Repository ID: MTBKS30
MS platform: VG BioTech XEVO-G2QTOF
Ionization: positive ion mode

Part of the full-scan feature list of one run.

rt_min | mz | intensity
0.36 | 97.970 | 7.7e1
0.46 | 97.967 | 5.3e1
1.01 | 179.050 | 3.3e2
1.01 | 84.045 | 4.6e1
1.02 | 116.013 | 7.7e1
1.13 | 143.948 | 8.7e1
1.20 | 72.078 | 1.0e2
1.34 | 68.998 | 7.4e1
1.49 | 111.009 | 8.3e1
2.16 | 163.039 | 7.1e2
2.16 | 111.042 | 3.8e1
2.17 | 145.027 | 1.5e2
2.17 | 135.044 | 8.2e1
2.27 | 120.081 | 8.4e2
2.69 | 163.038 | 9.1e2
2.76 | 157.047 | 7.7e1
2.86 | 337.096 | 7.2e1
2.87 | 691.187 | 2.5e2
2.87 | 448.111 | 1.2e2
2.87 | 129.054 | 5.7e1
2.88 | 691.202 | 1.4e2
2.88 | 273.056 | 8.3e1
2.98 | 499.137 | 6.4e1
3.00 | 691.178 | 9.5e1
3.00 | 355.099 | 3.6e1
3.08 | 117.032 | 6.8e2
3.08 | 163.038 | 1.1e4
3.08 | 145.028 | 1.1e3
3.10 | 135.044 | 8.5e2
3.10 | 355.102 | 6.0e2
3.10 | 89.040 | 7.9e1
3.11 | 89.036 | 2.2e2
3.11 | 146.029 | 7.9e1
3.12 | 356.113 | 8.4e1
3.40 | 117.032 | 2.6e2
3.40 | 163.038 | 1.9e3
3.79 | 147.045 | 7.2e2
3.79 | 91.057 | 8.3e1
3.80 | 119.050 | 3.2e2
3.80 | 91.053 | 1.5e2
3.90 | 303.050 | 1.8e3
4.06 | 274.041 | 6.8e1
4.07 | 85.027 | 1.1e2
4.07 | 257.049 | 9.7e1
4.08 | 303.049 | 7.5e3
4.08 | 465.103 | 5.6e2
4.08 | 165.015 | 7.1e1
4.08 | 127.040 | 5.0e1
4.08 | 153.017 | 8.4e1
4.09 | 229.049 | 1.4e2
4.09 | 109.029 | 4.8e1
4.10 | 201.057 | 6.8e1
4.30 | 512.198 | 5.5e1
4.31 | 610.173 | 1.0e2
4.32 | 611.168 | 9.7e1
4.32 | 610.147 | 7.1e1
4.70 | 287.054 | 4.1e2
4.77 | 818.286 | 1.3e3
4.78 | 689.234 | 2.2e2
4.78 | 818.272 | 1.2e3
4.79 | 820.275 | 1.9e2
4.87 | 122.025 | 1.7e2
4.87 | 649.224 | 1.3e2
4.89 | 648.216 | 7.2e2
4.89 | 649.205 | 1.0e2
4.90 | 527.188 | 4.1e1
5.05 | 509.167 | 1.8e2
5.07 | 527.196 | 3.0e2
5.07 | 509.180 | 3.7e2
5.11 | 528.189 | 1.2e2
5.29 | 511.192 | 1.3e2
5.31 | 493.190 | 2.9e2
5.32 | 592.152 | 3.2e2
5.32 | 593.146 | 9.8e1
5.33 | 493.177 | 3.1e2
5.33 | 475.169 | 1.2e2
5.51 | 509.175 | 2.5e2
5.52 | 607.158 | 7.5e1
5.54 | 500.186 | 4.9e1
5.56 | 607.138 | 8.5e1
5.59 | 626.176 | 9.7e1
5.69 | 509.178 | 3.0e2
5.71 | 463.175 | 6.2e1
5.72 | 491.171 | 1.3e2
5.72 | 510.179 | 7.8e1
5.72 | 512.196 | 4.0e1
5.73 | 511.209 | 1.2e2
5.83 | 441.154 | 7.9e1
5.84 | 483.203 | 1.5e3
5.85 | 465.181 | 8.5e1
5.86 | 484.197 | 4.1e2
5.90 | 143.083 | 1.8e1
5.93 | 465.192 | 8.6e1
6.62 | 493.186 | 2.1e2
6.63 | 527.192 | 1.2e3
6.63 | 509.184 | 6.4e2
6.65 | 510.189 | 1.9e2
6.67 | 171.081 | 5.2e1
9.15 | 184.069 | 1.1e2
9.33 | 104.106 | 5.4e1
9.85 | 497.337 | 9.9e1
11.17 | 147.930 | 2.1e2
11.17 | 106.900 | 5.4e1
11.63 | 149.930 | 2.2e2
11.75 | 147.929 | 1.8e2
11.89 | 149.929 | 2.1e2
11.96 | 108.906 | 4.8e1
12.08 | 147.929 | 1.8e2
12.19 | 149.934 | 1.3e2
12.32 | 149.930 | 2.6e2
12.36 | 106.905 | 7.9e1
12.37 | 149.928 | 1.1e2
12.38 | 108.902 | 6.2e1
12.44 | 147.932 | 2.5e2
12.48 | 149.930 | 2.4e2
12.55 | 108.904 | 7.4e1
12.59 | 106.905 | 5.0e1
13.23 | 97.969 | 1.3e2
13.45 | 141.958 | 8.1e1
13.48 | 141.952 | 7.2e1
13.56 | 97.965 | 8.7e1
13.58 | 141.954 | 6.2e1
13.77 | 97.968 | 1.9e2
13.98 | 141.959 | 1.2e2
14.12 | 97.968 | 1.9e2
14.13 | 141.957 | 8.9e1
14.21 | 97.967 | 1.1e2
14.35 | 141.959 | 8.0e1
14.38 | 97.969 | 9.1e1
14.49 | 100.932 | 5.4e1
14.57 | 141.961 | 3.8e1
14.61 | 97.971 | 6.0e1
14.72 | 97.966 | 1.6e2
14.79 | 141.959 | 1.0e2
14.79 | 97.970 | 9.3e1
14.88 | 141.959 | 6.0e1
14.89 | 96.960 | 4.9e1
